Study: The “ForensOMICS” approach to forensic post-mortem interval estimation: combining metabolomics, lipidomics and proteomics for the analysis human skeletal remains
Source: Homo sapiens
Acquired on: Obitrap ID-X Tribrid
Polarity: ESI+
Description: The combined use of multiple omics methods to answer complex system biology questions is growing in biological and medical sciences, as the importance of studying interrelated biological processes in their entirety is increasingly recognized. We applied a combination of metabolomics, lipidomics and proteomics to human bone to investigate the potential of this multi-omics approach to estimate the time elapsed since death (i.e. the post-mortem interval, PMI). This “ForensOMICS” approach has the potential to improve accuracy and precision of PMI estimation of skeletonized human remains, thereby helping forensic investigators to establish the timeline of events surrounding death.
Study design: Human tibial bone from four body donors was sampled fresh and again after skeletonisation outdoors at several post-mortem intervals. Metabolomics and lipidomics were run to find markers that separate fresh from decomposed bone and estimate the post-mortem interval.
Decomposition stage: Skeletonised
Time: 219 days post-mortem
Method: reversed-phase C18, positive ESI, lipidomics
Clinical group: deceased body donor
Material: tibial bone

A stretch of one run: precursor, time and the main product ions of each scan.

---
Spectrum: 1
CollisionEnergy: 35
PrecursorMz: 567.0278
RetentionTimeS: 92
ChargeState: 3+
mz_array: [145.9497, 146.0936, 159.8671, 173.4551, 173.4646, 177.1125, 199.1251, 207.6394, 221.1386, 243.1519, 244.4210, 254.0059, 353.2188, 371.1248, 406.4895, 434.4722, 631.8891, 675.4532, 857.3163, 975.2491, 1168.2977, 1217.6543]
intensity_array: [997, 978, 1060, 7236, 9999, 5634, 3291, 1318, 2834, 1822, 1350, 1222, 1554, 1400, 1295, 1390, 1367, 1517, 1341, 1573, 1515, 1400]

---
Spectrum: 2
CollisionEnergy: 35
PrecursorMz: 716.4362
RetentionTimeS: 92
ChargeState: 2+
mz_array: [133.0860, 151.9354, 153.2604, 155.6738, 173.4548, 173.4645, 177.1125, 219.1221, 239.1488, 241.2161, 295.5192, 308.9184, 327.2011, 415.2541, 503.3085, 528.0229, 668.3765, 759.9500]
intensity_array: [9999, 831, 768, 827, 4431, 7406, 2337, 1101, 1795, 1454, 1083, 975, 1167, 1431, 3791, 1022, 1185, 1158]

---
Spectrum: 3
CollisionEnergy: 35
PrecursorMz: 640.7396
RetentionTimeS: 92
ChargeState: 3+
mz_array: [173.4547, 173.4644, 177.1123, 196.2649, 196.9143, 199.1248, 207.6384, 221.1384, 239.6812, 251.6476, 270.8410, 324.0220, 364.9468, 432.9985, 441.1923, 475.5513, 623.5099, 687.4249, 696.4515, 1051.9421, 1200.8811, 1509.5942]
intensity_array: [6493, 9999, 4182, 1439, 1227, 1160, 1686, 2722, 1334, 1199, 1575, 1246, 1360, 1445, 1673, 1328, 2141, 1444, 1633, 1499, 1570, 1600]

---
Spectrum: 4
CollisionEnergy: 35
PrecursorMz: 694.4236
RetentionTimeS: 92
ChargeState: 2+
mz_array: [133.0861, 137.0598, 173.4568, 173.4664, 177.1125, 195.1232, 204.8882, 221.1385, 239.1500, 283.1756, 294.1684, 327.2028, 338.7061, 371.2293, 415.2556, 522.8490, 809.2280, 827.1951, 827.7232, 881.1487, 946.4088, 1056.9802]
intensity_array: [9999, 1117, 7587, 3098, 3259, 1741, 964, 1092, 967, 1772, 953, 1317, 916, 1993, 1202, 926, 959, 1059, 987, 1103, 923, 992]

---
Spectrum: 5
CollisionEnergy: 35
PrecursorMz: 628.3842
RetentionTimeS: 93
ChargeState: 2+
mz_array: [131.0703, 133.0860, 173.4562, 173.4656, 175.0964, 177.1124, 195.1231, 199.0970, 221.1389, 227.2005, 239.1492, 241.2166, 283.1759, 287.1489, 327.2026, 331.1772, 371.2291, 415.2556, 429.2337, 459.2812, 463.2558, 611.4368]
intensity_array: [952, 9999, 2397, 1492, 802, 3454, 959, 738, 782, 768, 1683, 1961, 1143, 908, 1338, 701, 1562, 5400, 1221, 743, 767, 1434]

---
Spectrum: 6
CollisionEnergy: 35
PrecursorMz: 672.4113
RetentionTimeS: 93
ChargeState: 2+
mz_array: [131.0704, 133.0860, 155.0705, 173.4548, 173.4642, 175.0968, 177.1124, 195.1230, 221.1388, 239.1495, 241.2166, 283.1758, 287.1499, 327.2024, 331.1765, 371.2290, 415.2556, 459.2817, 473.2593, 655.3856, 655.4628, 1089.6321]
intensity_array: [792, 9999, 637, 1520, 3115, 636, 3718, 567, 743, 894, 1949, 1573, 685, 1157, 708, 913, 980, 4106, 756, 607, 1332, 575]

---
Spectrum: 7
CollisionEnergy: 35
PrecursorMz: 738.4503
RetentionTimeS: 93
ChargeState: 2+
mz_array: [130.7728, 131.6182, 133.0860, 150.9373, 151.2821, 151.7820, 171.6742, 173.4537, 173.4631, 177.1124, 195.1228, 210.6536, 234.6797, 283.1760, 327.2021, 335.3266, 375.2034, 404.5698, 415.2540, 496.1728, 524.5815, 647.8770]
intensity_array: [844, 1038, 9355, 1033, 935, 886, 997, 2903, 9999, 2381, 1012, 1426, 1106, 2171, 1487, 1222, 1117, 1410, 1616, 1077, 1117, 1162]

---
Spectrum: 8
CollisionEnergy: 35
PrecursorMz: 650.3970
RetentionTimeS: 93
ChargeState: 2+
mz_array: [131.0703, 133.0860, 137.0600, 155.0704, 173.4547, 173.4643, 175.0970, 177.1124, 195.1226, 221.1384, 239.1492, 243.1231, 283.1752, 287.1492, 327.2010, 331.1763, 346.5539, 352.2881, 371.2288, 375.2034, 415.2552, 633.3658]
intensity_array: [848, 9999, 945, 843, 1786, 3340, 875, 3779, 1080, 1202, 1754, 1103, 1940, 1276, 1240, 1412, 678, 654, 1500, 1232, 722, 698]

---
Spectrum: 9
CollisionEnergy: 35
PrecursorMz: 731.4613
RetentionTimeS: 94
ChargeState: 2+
mz_array: [131.0704, 133.0860, 173.4588, 173.4677, 175.0966, 177.1125, 199.1255, 199.6273, 221.1388, 239.1497, 283.1754, 309.1918, 353.2173, 522.8079, 547.3359, 631.5105, 723.4520, 731.4653, 1092.6672, 1180.7286, 1224.7566, 1225.7603]
intensity_array: [765, 9999, 5209, 955, 547, 4350, 1213, 589, 2489, 651, 1284, 628, 601, 523, 1302, 551, 737, 676, 588, 676, 752, 544]

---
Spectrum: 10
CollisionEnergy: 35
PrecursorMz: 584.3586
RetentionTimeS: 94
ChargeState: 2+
mz_array: [131.0706, 133.0860, 155.0705, 173.4546, 173.4640, 177.1124, 195.1228, 199.0966, 221.1388, 239.1492, 241.2166, 243.1232, 283.1759, 287.1487, 327.2029, 331.1750, 371.2291, 385.2072, 567.3312, 567.4101, 567.4485, 913.5301]
intensity_array: [703, 9999, 1036, 1255, 2949, 4326, 908, 964, 889, 1809, 3183, 1081, 1589, 834, 1196, 928, 7563, 1005, 753, 2064, 1080, 817]

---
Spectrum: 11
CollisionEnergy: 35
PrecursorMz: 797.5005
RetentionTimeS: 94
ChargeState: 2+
mz_array: [133.0861, 173.4544, 173.4637, 175.0974, 177.1124, 192.6771, 199.1260, 221.1386, 243.1522, 265.1653, 283.1758, 292.1633, 331.1054, 351.7775, 363.6472, 389.7984, 447.6527, 789.4815, 820.0187, 1257.8809, 1313.8060, 1477.0371]
intensity_array: [9999, 1592, 4511, 864, 4301, 723, 1140, 1687, 1034, 1097, 839, 780, 737, 735, 792, 870, 737, 881, 876, 859, 1167, 876]

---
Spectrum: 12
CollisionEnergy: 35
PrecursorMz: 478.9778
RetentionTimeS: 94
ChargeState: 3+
mz_array: [133.0861, 155.0993, 159.7563, 167.8884, 173.4626, 177.1124, 199.1259, 221.1389, 243.6550, 267.6126, 283.1754, 327.2035, 362.6281, 375.5304, 536.4941, 585.6285, 594.0837, 596.7408, 605.2703, 647.6735, 953.4785, 1031.3982]
intensity_array: [9999, 1141, 688, 741, 6635, 5180, 1299, 3852, 825, 675, 1229, 973, 855, 738, 724, 832, 806, 862, 744, 854, 955, 1041]

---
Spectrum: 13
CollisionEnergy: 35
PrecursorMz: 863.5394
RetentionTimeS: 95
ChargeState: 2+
mz_array: [143.5090, 157.2387, 163.1594, 173.4537, 173.4630, 177.1121, 210.6034, 215.6399, 221.1386, 294.2225, 295.5751, 380.9146, 401.2829, 403.5190, 633.9754, 641.5320, 644.9299, 827.1066, 847.5954]
intensity_array: [710, 900, 708, 2114, 9999, 1549, 826, 968, 1581, 914, 984, 946, 895, 875, 983, 1006, 1036, 948, 1356]

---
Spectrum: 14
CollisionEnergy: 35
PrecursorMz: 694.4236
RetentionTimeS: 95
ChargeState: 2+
mz_array: [131.0705, 133.0860, 134.0891, 147.3333, 147.3425, 147.3528, 147.3628, 173.4580, 177.1122, 195.1232, 199.0968, 239.1490, 283.1759, 318.9301, 327.2017, 371.2276, 464.2562, 677.8953, 779.5129, 1013.0850, 1211.2970, 1302.0795]
intensity_array: [896, 9999, 1072, 977, 1171, 1455, 2281, 4807, 2431, 1037, 1135, 1330, 1576, 845, 1495, 1085, 849, 1170, 854, 857, 918, 1048]

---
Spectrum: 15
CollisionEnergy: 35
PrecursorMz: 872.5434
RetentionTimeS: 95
mz_array: [101.8627, 119.8643, 133.0860, 134.0662, 145.8850, 159.9883, 171.2064, 199.2378, 277.6982, 495.8764, 553.3023]
intensity_array: [5556, 6103, 9540, 6381, 8383, 7953, 6557, 7533, 8866, 9999, 9672]

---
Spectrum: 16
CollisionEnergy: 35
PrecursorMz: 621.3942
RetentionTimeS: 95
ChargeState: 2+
mz_array: [122.9063, 127.2928, 131.0705, 133.0860, 134.0892, 153.1208, 173.4540, 173.4638, 177.1124, 196.8058, 199.1257, 199.6277, 220.2953, 221.1385, 221.6411, 241.1967, 243.1521, 283.1752, 340.4348, 397.2463, 617.9702]
intensity_array: [570, 451, 790, 9999, 1693, 561, 2180, 5712, 4855, 636, 1337, 833, 741, 1959, 767, 656, 1172, 850, 709, 1038, 720]

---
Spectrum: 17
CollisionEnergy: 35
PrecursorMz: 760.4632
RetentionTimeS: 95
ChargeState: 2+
mz_array: [133.0860, 143.5171, 144.1500, 160.6643, 173.4614, 176.8244, 177.1125, 239.1489, 241.2165, 448.2914, 473.7854, 534.9965, 547.3336, 705.9551, 743.5164, 1258.3354]
intensity_array: [9389, 886, 720, 870, 9999, 961, 1913, 1532, 2688, 1224, 1022, 1099, 4233, 1183, 1412, 1233]

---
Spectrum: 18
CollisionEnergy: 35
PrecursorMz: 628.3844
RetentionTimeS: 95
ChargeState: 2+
mz_array: [131.0703, 133.0860, 137.0601, 155.0703, 173.4611, 177.1124, 195.1231, 221.1384, 227.2010, 239.1491, 241.2164, 243.1227, 283.1757, 287.1504, 327.2025, 371.2279, 415.2554, 429.2350, 589.3495, 611.3570, 611.4315, 611.4800]
intensity_array: [726, 9999, 699, 771, 6679, 3423, 1114, 999, 862, 1482, 2071, 844, 2213, 1158, 1340, 981, 5346, 1000, 748, 725, 702, 853]

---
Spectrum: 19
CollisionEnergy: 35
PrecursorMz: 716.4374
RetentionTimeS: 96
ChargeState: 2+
mz_array: [131.0706, 133.0860, 157.5332, 173.4548, 173.4643, 174.3947, 175.0967, 177.1125, 221.1386, 239.1491, 241.2166, 243.1232, 323.2518, 327.2026, 375.2021, 503.3080, 517.2869, 626.1302, 699.4888, 720.4444, 769.8832, 1146.7582]
intensity_array: [1070, 9999, 574, 2746, 4682, 516, 590, 2182, 912, 705, 2085, 626, 620, 1684, 663, 2356, 788, 673, 1523, 728, 595, 688]

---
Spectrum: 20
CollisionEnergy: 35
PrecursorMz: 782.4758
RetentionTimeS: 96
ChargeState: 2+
mz_array: [133.0861, 147.3344, 147.3444, 147.3536, 147.3635, 147.3746, 147.3834, 173.4566, 173.4661, 177.1119, 230.1925, 237.6055, 283.1765, 404.0005, 415.4515, 466.3569, 563.8455, 803.9819, 1058.9025, 1284.2231, 1406.8617, 1476.9642]
intensity_array: [5751, 2012, 3203, 5556, 3615, 2805, 2866, 9999, 4209, 2164, 2104, 1976, 2401, 2075, 2347, 2007, 2099, 2444, 2348, 2066, 2632, 2761]

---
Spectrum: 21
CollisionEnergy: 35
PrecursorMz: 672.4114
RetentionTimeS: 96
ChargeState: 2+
mz_array: [131.0705, 133.0860, 137.0599, 173.4596, 177.1124, 195.1231, 221.1381, 239.1483, 241.2165, 283.1754, 287.1496, 327.2014, 331.1755, 371.2296, 375.2021, 415.2535, 459.2811, 655.4636, 873.5649, 895.5087, 1096.8138, 1277.7457]
intensity_array: [670, 9999, 620, 6923, 4565, 1380, 757, 1465, 2491, 1313, 918, 1566, 619, 1355, 927, 1110, 5043, 1904, 636, 696, 740, 621]

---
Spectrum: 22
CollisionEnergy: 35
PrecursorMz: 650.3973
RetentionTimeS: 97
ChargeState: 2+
mz_array: [133.0860, 137.0597, 155.0704, 173.4624, 175.7005, 177.1124, 195.1230, 195.3815, 221.1389, 239.1493, 283.1758, 287.1490, 327.2020, 371.2298, 375.2039, 419.2282, 452.8129, 463.2547, 633.3646, 1130.0232, 1256.2666, 1295.7556]
intensity_array: [9999, 939, 1266, 6440, 696, 4260, 1105, 725, 767, 2539, 1783, 1110, 1639, 1120, 1276, 732, 731, 1006, 2157, 755, 782, 760]

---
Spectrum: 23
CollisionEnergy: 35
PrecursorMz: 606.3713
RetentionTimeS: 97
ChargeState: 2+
mz_array: [111.0442, 133.0860, 137.0599, 155.0705, 173.4579, 173.4673, 177.1124, 195.1229, 225.1118, 239.1495, 243.1229, 283.1756, 287.1484, 327.2012, 331.1751, 371.2278, 375.2022, 415.2550, 419.2295, 589.3388, 693.5331, 712.7817]
intensity_array: [1113, 9999, 711, 1135, 5615, 1230, 4055, 1540, 804, 1942, 1323, 1608, 1045, 1179, 1147, 1367, 803, 1059, 1019, 2184, 763, 681]

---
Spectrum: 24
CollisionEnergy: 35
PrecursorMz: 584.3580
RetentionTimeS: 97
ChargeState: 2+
mz_array: [131.0703, 133.0861, 155.0709, 173.4626, 175.0970, 177.1125, 191.0921, 195.1231, 199.0972, 221.1385, 239.1497, 241.2168, 283.1755, 327.2026, 331.1754, 371.2292, 385.2097, 502.5886, 567.3336, 567.4092, 567.4526, 901.9372]
intensity_array: [592, 9999, 769, 4814, 652, 3581, 611, 1262, 604, 882, 1277, 3838, 1715, 1525, 987, 7782, 1109, 597, 696, 2035, 1075, 640]

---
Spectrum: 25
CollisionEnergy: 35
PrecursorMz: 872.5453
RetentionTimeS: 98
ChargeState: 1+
mz_array: [133.0860, 140.1456, 210.8728, 254.8791, 388.8369, 442.9324, 453.3620, 466.4803, 510.4267, 529.3221, 683.1428, 713.8828, 827.0287, 855.5167]
intensity_array: [9999, 3105, 3874, 4665, 4587, 4663, 4484, 4582, 6137, 4987, 4970, 5175, 4831, 6928]

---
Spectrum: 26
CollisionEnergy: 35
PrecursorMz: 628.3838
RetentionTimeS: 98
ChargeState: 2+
mz_array: [131.0705, 133.0861, 137.0600, 173.4606, 177.1125, 195.1227, 227.2010, 239.1493, 241.2167, 241.4206, 283.1758, 327.2023, 368.6438, 371.2282, 390.2646, 406.3074, 415.2554, 429.2351, 611.4375, 721.5856, 815.3225, 1187.2399]
intensity_array: [696, 9999, 627, 6464, 3269, 1693, 1037, 1293, 2925, 667, 1797, 1637, 647, 1427, 750, 666, 8212, 1139, 1878, 696, 653, 677]

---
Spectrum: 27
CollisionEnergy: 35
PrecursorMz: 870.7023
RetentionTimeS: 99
mz_array: [254.9496, 543.9554, 687.2518]
intensity_array: [8623, 9178, 9999]

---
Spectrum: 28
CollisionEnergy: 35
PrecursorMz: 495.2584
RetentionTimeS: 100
mz_array: [70.0652, 89.0598, 114.1420, 129.1022, 133.0861, 164.9211, 232.9090, 272.1995]
intensity_array: [9999, 4063, 2852, 3266, 3315, 4495, 3085, 3092]

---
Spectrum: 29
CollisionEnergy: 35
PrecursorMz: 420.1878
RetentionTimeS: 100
mz_array: [65.9618, 70.0652, 71.0853, 81.8682, 108.0999, 137.1461, 149.0238, 188.1833, 209.1895, 216.0357, 279.2122, 420.1887]
intensity_array: [728, 950, 1000, 897, 823, 872, 1310, 874, 918, 791, 809, 9999]

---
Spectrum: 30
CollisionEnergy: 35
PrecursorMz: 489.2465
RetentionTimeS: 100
mz_array: [78.8736, 89.0598, 90.9768, 94.9043, 133.0862, 185.8054, 216.9232, 226.9529, 257.0610, 342.1136, 346.0430, 489.2451]
intensity_array: [979, 3330, 1174, 953, 2612, 923, 991, 1343, 983, 975, 952, 9999]

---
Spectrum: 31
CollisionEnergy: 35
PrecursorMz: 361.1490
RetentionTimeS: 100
mz_array: [75.8741, 124.1685, 164.9201, 264.8194, 277.1200, 361.1490]
intensity_array: [1382, 1758, 1628, 1660, 1570, 9999]

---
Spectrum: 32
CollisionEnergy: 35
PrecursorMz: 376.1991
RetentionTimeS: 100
mz_array: [306.8997, 353.6540, 376.1988]
intensity_array: [2019, 2180, 9999]

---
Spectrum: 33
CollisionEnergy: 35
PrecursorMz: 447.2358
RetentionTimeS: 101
mz_array: [87.0443, 89.0599, 104.0788, 149.0230, 298.0718, 432.0958, 447.2344]
intensity_array: [2060, 1371, 1444, 1931, 1378, 1371, 9999]

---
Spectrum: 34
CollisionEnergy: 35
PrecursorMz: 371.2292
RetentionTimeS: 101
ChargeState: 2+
mz_array: [89.0597, 100.9955, 101.0599, 102.8777, 111.0441, 129.0548, 133.0860, 140.0060, 143.1178, 147.0653, 167.0645, 173.4617, 181.6742, 183.2892, 228.1324, 236.1686, 251.1752, 331.3663, 340.3910, 371.2328, 437.5169, 692.1559]
intensity_array: [2189, 446, 393, 396, 514, 1299, 3137, 478, 558, 1345, 576, 9999, 646, 475, 747, 568, 618, 612, 615, 920, 723, 619]

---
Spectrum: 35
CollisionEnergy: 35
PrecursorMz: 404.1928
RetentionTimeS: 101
mz_array: [87.0441, 119.1344, 156.1525, 404.1932]
intensity_array: [1203, 1157, 1168, 9999]

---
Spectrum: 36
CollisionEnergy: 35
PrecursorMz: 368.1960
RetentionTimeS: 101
mz_array: [70.0653, 76.0212, 101.0598, 118.0697, 119.1014, 164.9218, 242.9299, 324.9219, 351.7678]
intensity_array: [9999, 3523, 4306, 3125, 3969, 3813, 3825, 3630, 4279]

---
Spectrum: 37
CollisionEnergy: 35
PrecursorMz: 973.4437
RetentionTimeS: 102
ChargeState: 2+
mz_array: [154.6831, 155.0704, 173.4615, 198.2461, 205.7491, 241.1076, 259.1182, 327.1452, 345.1560, 391.4099, 431.1926, 477.3388, 521.5976, 813.3143, 919.4120, 1580.4214]
intensity_array: [892, 7109, 9999, 1011, 893, 2041, 2549, 2104, 2785, 986, 2502, 1160, 1246, 1346, 1339, 1337]

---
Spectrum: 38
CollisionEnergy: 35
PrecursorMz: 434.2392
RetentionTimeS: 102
mz_array: [70.0652, 70.9495, 89.0598, 133.0858, 143.8734, 201.8431, 201.9742, 205.1696, 235.9302, 244.0326, 251.0278, 272.7672, 286.7183, 329.2007, 335.1344, 369.3967, 402.1774, 434.2388]
intensity_array: [5057, 5023, 7673, 5336, 4374, 3846, 4173, 4339, 4041, 3910, 4424, 4308, 3668, 4350, 8206, 3933, 8399, 9999]

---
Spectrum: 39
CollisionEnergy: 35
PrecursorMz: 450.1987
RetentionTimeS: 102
mz_array: [77.0268, 84.9647, 89.0597, 174.8209, 182.0526, 272.7565, 450.2012]
intensity_array: [4213, 4150, 5131, 4150, 3867, 4284, 9999]

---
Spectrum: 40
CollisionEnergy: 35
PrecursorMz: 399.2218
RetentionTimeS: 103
mz_array: [70.0652, 85.1014, 119.1243, 128.0705, 147.0665, 271.8769, 291.7473, 385.9724]
intensity_array: [9999, 3961, 4354, 4987, 4901, 4750, 5012, 4934]

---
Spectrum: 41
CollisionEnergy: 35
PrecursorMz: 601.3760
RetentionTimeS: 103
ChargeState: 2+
mz_array: [117.0911, 121.0648, 131.0704, 133.0860, 147.0807, 155.0993, 165.0913, 173.4530, 173.4622, 175.0971, 177.1125, 199.1255, 221.1388, 225.1275, 269.1539, 283.1758, 415.2528, 416.2590, 584.4474, 767.4639, 872.5427, 1080.6532]
intensity_array: [906, 6122, 1019, 9999, 1439, 924, 1881, 1131, 5756, 868, 5366, 1337, 2478, 1742, 3198, 1903, 1219, 2119, 1525, 1002, 943, 2213]

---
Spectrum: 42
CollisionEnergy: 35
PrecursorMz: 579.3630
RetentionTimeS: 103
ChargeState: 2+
mz_array: [121.0648, 131.0707, 131.0857, 133.0860, 147.0806, 147.3496, 147.3601, 165.0911, 173.4604, 177.1123, 199.1259, 221.1385, 225.1275, 229.6519, 265.1645, 269.1541, 283.1756, 784.4902, 828.5142, 964.5861, 1008.6132, 1036.6271]
intensity_array: [6425, 939, 1390, 9999, 1532, 956, 1919, 1177, 4443, 3747, 947, 1950, 1825, 940, 1071, 2499, 1017, 1262, 1122, 958, 923, 4519]

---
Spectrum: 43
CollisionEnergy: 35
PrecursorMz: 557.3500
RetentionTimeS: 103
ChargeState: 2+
mz_array: [105.0699, 121.0648, 133.0860, 134.0895, 147.0807, 165.0915, 173.4549, 173.4644, 175.0968, 177.1124, 199.1257, 221.1387, 225.1280, 269.1542, 313.1811, 371.2295, 372.2324, 540.4189, 876.5334, 920.5604, 992.6000, 993.6073]
intensity_array: [9999, 3598, 6118, 544, 947, 876, 871, 1659, 663, 2929, 705, 1435, 984, 2141, 458, 937, 1267, 926, 546, 520, 2739, 818]

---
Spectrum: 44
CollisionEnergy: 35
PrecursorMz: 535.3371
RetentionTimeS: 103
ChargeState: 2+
mz_array: [105.0699, 121.0649, 130.0652, 133.0861, 136.0394, 147.0805, 147.3521, 147.3614, 165.0912, 173.4621, 177.1124, 199.1256, 208.0971, 221.1388, 225.1278, 269.1542, 337.1555, 696.4398, 876.5233, 931.5540, 948.5746, 949.5754]
intensity_array: [9999, 3420, 1811, 4318, 4689, 699, 644, 788, 1021, 1961, 2080, 507, 472, 1133, 1069, 1503, 1924, 626, 525, 525, 2644, 524]

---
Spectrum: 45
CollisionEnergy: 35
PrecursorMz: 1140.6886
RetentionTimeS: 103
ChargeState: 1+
mz_array: [119.0971, 121.0529, 121.0645, 129.8962, 133.0861, 282.8729, 287.8711, 317.0069, 335.6841, 473.4759, 637.3113, 642.1302, 798.9391, 999.5677, 1019.9924, 1125.8811, 1140.6852]
intensity_array: [2636, 2654, 3581, 3259, 9384, 4201, 3972, 4392, 4521, 4907, 4860, 5078, 4614, 4480, 4326, 4541, 9999]

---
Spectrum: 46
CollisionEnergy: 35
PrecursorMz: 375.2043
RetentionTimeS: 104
mz_array: [144.0812, 229.0179]
intensity_array: [9999, 6367]

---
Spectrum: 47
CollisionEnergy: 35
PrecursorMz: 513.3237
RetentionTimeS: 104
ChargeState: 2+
mz_array: [105.0699, 106.0734, 121.0648, 131.0858, 133.0860, 147.0808, 165.0912, 173.4586, 177.1125, 199.1254, 221.1385, 225.1284, 269.1541, 283.1766, 327.2021, 328.2051, 496.3941, 591.3626, 679.4101, 887.5244, 904.5483, 905.5538]
intensity_array: [9999, 565, 3383, 460, 4929, 981, 1052, 2832, 1985, 476, 1249, 829, 1615, 500, 1733, 1355, 1244, 457, 519, 550, 3635, 980]

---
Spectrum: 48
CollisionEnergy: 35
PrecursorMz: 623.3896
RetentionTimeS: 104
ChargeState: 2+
mz_array: [117.0912, 121.0649, 131.0705, 131.0858, 133.0860, 147.3363, 147.3566, 147.3668, 165.0914, 173.4609, 175.0970, 177.1125, 199.1257, 221.1387, 225.1278, 269.1542, 353.2183, 767.4627, 784.4873, 872.5411, 1124.6848, 1125.6808]
intensity_array: [1326, 4675, 1158, 1177, 9999, 882, 1610, 1004, 1638, 4294, 1021, 5082, 1869, 2614, 1124, 3293, 948, 1230, 889, 1181, 940, 892]

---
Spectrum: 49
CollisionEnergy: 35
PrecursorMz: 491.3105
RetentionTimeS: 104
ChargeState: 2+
mz_array: [105.0699, 121.0649, 130.0652, 131.0691, 131.0857, 133.0860, 136.0395, 137.0428, 147.0807, 165.0913, 173.4605, 177.1124, 199.1254, 208.0973, 209.1177, 221.1387, 225.1278, 269.1542, 283.1759, 843.4962, 860.5217, 861.5237]
intensity_array: [9999, 2920, 1467, 452, 343, 2771, 2973, 1053, 782, 786, 2766, 1380, 412, 304, 367, 721, 707, 807, 394, 743, 2944, 356]

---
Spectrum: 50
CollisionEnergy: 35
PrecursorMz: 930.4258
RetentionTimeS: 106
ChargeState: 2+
mz_array: [155.0705, 155.3585, 173.4556, 173.4652, 178.0049, 185.2039, 224.0559, 262.0207, 293.4787, 308.1546, 387.8812, 428.6732, 497.7562, 701.8131, 731.4321, 1233.3337, 1510.3857]
intensity_array: [6987, 2127, 9999, 9037, 2483, 2536, 2541, 2541, 2876, 2927, 2563, 2656, 2766, 2907, 2820, 2929, 3193]

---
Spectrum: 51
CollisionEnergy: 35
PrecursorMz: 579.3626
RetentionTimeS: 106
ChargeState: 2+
mz_array: [121.0650, 133.0860, 135.0444, 151.0392, 165.0913, 173.4542, 173.4635, 175.0970, 177.1124, 193.0864, 199.1253, 221.1386, 225.1278, 229.6520, 265.1649, 265.2170, 269.1549, 630.0090, 637.2453, 740.4664, 784.4893, 1036.6332]
intensity_array: [4934, 9999, 1319, 2225, 1723, 2654, 9838, 1742, 2888, 1640, 2088, 4130, 1385, 1277, 1344, 1413, 2054, 1417, 1356, 1560, 1482, 1778]

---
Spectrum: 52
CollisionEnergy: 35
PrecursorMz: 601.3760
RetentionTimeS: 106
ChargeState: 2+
mz_array: [117.0912, 121.0649, 124.0809, 131.0703, 133.0860, 147.0808, 165.0911, 173.4545, 173.4641, 177.1124, 219.1234, 221.1387, 225.1282, 243.1515, 269.1544, 313.3087, 415.2553, 416.2588, 584.4452, 591.3588, 696.4423, 1080.6525]
intensity_array: [1078, 3850, 751, 731, 9999, 1213, 1272, 2759, 6103, 5444, 860, 2071, 1373, 1114, 2029, 1028, 2086, 2776, 1522, 740, 815, 1765]

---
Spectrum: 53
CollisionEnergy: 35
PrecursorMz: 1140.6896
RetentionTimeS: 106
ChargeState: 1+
mz_array: [106.9450, 123.0050, 133.0862, 147.0799, 158.0919, 167.7969, 177.1124, 211.0014, 236.0500, 322.8664, 377.9175, 382.8492, 414.9303, 431.7879, 433.5081, 786.0537, 929.4136, 1140.6920]
intensity_array: [3503, 3862, 9149, 4394, 4904, 4826, 5683, 4848, 5454, 5810, 5258, 6108, 5654, 5463, 5707, 5995, 6703, 9999]

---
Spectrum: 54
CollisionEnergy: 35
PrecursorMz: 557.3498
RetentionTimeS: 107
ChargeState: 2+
mz_array: [105.0699, 121.0648, 133.0860, 147.0805, 147.3546, 147.3627, 165.0910, 173.4565, 173.4660, 175.0966, 177.1125, 208.6959, 221.1388, 225.1277, 226.6826, 269.1531, 371.2292, 372.2330, 540.4199, 776.4732, 969.4589, 992.6038]
intensity_array: [9999, 5214, 8012, 1203, 1308, 1571, 1006, 3618, 1848, 898, 4138, 870, 2203, 919, 812, 1256, 2575, 3779, 2676, 962, 871, 2641]

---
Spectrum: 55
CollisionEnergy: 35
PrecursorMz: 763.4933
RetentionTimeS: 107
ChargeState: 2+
mz_array: [131.0705, 133.0860, 140.3678, 142.7555, 173.4545, 173.4639, 177.1125, 221.1386, 225.1282, 227.2011, 228.2046, 240.6147, 262.6643, 283.1762, 327.2026, 404.2600, 448.8264, 591.3273, 909.3940, 1265.7349]
intensity_array: [252, 1689, 215, 209, 806, 2114, 814, 266, 436, 9999, 553, 242, 255, 396, 402, 274, 286, 261, 281, 355]

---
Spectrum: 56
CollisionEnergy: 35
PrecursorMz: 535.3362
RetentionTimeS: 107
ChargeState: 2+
mz_array: [105.0699, 121.0648, 130.0652, 133.0859, 136.0394, 147.0806, 155.0995, 165.0911, 173.4571, 173.4663, 177.1123, 199.1247, 221.1386, 225.1276, 269.1536, 337.1554, 535.3304, 679.4097, 696.4374, 920.5565, 948.5721, 988.1616]
intensity_array: [9999, 3857, 590, 5068, 1084, 655, 720, 1006, 3230, 731, 2492, 655, 1286, 868, 1125, 608, 610, 640, 632, 583, 2373, 524]

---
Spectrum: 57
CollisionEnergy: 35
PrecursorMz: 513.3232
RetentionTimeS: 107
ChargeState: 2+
mz_array: [105.0699, 117.0913, 121.0648, 131.0857, 133.0860, 134.0895, 147.0807, 165.0911, 173.4555, 173.4653, 177.1124, 221.1389, 225.1277, 243.1506, 269.1539, 283.1765, 327.2018, 328.2056, 496.3946, 887.5237, 904.5488, 905.5493]
intensity_array: [9999, 460, 2756, 402, 5414, 388, 715, 738, 1703, 1593, 2430, 994, 1145, 375, 1003, 448, 1456, 2038, 1316, 936, 2851, 579]

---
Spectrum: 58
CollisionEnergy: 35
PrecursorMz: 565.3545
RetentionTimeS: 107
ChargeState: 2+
mz_array: [106.0732, 121.0648, 131.0857, 133.0860, 147.0806, 147.3372, 147.3574, 147.3676, 149.0963, 173.4577, 177.1124, 221.1385, 225.1278, 251.1438, 269.1544, 282.0769, 373.2167, 548.3394, 904.5511, 991.5845, 1008.6115, 1009.6157]
intensity_array: [554, 1632, 746, 4704, 1870, 522, 1257, 619, 569, 2517, 1583, 871, 3300, 717, 844, 501, 860, 518, 1198, 1611, 9999, 1488]

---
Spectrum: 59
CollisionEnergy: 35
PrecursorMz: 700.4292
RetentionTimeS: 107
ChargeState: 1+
mz_array: [87.0447, 89.0604, 91.0548, 93.0704, 95.0498, 105.0708, 119.0498, 121.0658, 131.0710, 131.0867, 133.0871, 147.0818, 149.0970, 165.0926, 177.1138, 223.1132, 225.1299, 251.1443, 269.1563, 313.1830, 683.4075, 700.4344]
intensity_array: [1257, 7504, 496, 484, 529, 9999, 438, 6049, 538, 1202, 6440, 1256, 491, 1084, 1650, 556, 1142, 633, 3349, 973, 2539, 2441]

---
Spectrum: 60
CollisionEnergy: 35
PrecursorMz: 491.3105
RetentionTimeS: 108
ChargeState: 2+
mz_array: [105.0699, 121.0648, 130.0652, 131.0697, 131.0858, 133.0860, 136.0395, 147.0807, 149.0962, 165.0912, 173.4538, 173.4628, 177.1125, 209.1176, 221.1389, 225.1280, 269.1542, 503.3096, 591.3603, 843.4975, 860.5222, 861.5218]
intensity_array: [9999, 3205, 387, 418, 404, 3344, 1116, 759, 570, 773, 378, 2030, 1531, 568, 476, 751, 917, 411, 465, 640, 2817, 394]

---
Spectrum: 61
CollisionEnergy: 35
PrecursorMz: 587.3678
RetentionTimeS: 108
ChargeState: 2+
mz_array: [121.0648, 131.0855, 133.0860, 147.0807, 149.0965, 165.0913, 173.4598, 177.1123, 221.1391, 223.1114, 225.1277, 251.1439, 269.1543, 311.1651, 366.3748, 373.2162, 590.8350, 727.0556, 948.5787, 1035.6167, 1052.6365, 1053.6400]
intensity_array: [2370, 1731, 4638, 2280, 888, 920, 6923, 1778, 651, 607, 4350, 886, 1261, 611, 688, 1744, 640, 608, 2003, 1548, 9999, 1908]

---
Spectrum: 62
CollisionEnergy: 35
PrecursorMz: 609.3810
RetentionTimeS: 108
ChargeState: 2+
mz_array: [121.0649, 131.0858, 133.0860, 147.0807, 147.3484, 147.3581, 147.3686, 149.0965, 173.4626, 177.1124, 221.1386, 225.1279, 227.2009, 269.1539, 373.2172, 496.8021, 609.3823, 740.4659, 992.5996, 1079.6400, 1096.6637, 1097.6742]
intensity_array: [2175, 928, 6830, 2394, 782, 1987, 751, 854, 3701, 2937, 1575, 4763, 3037, 1432, 1876, 1025, 773, 1005, 1979, 1396, 9999, 1789]

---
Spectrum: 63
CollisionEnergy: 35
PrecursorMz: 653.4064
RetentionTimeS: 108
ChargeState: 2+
mz_array: [121.0650, 131.0858, 133.0862, 147.0806, 149.0965, 165.0913, 173.4619, 177.1123, 221.1389, 225.1280, 227.2010, 269.1541, 373.2169, 495.3452, 540.8305, 736.9434, 784.4932, 838.6874, 1013.3172, 1045.4810, 1140.7272, 1184.7139]
intensity_array: [1257, 1071, 5751, 1893, 850, 996, 8485, 3347, 837, 3361, 9999, 1266, 1327, 996, 1377, 881, 852, 1072, 1080, 897, 895, 3498]
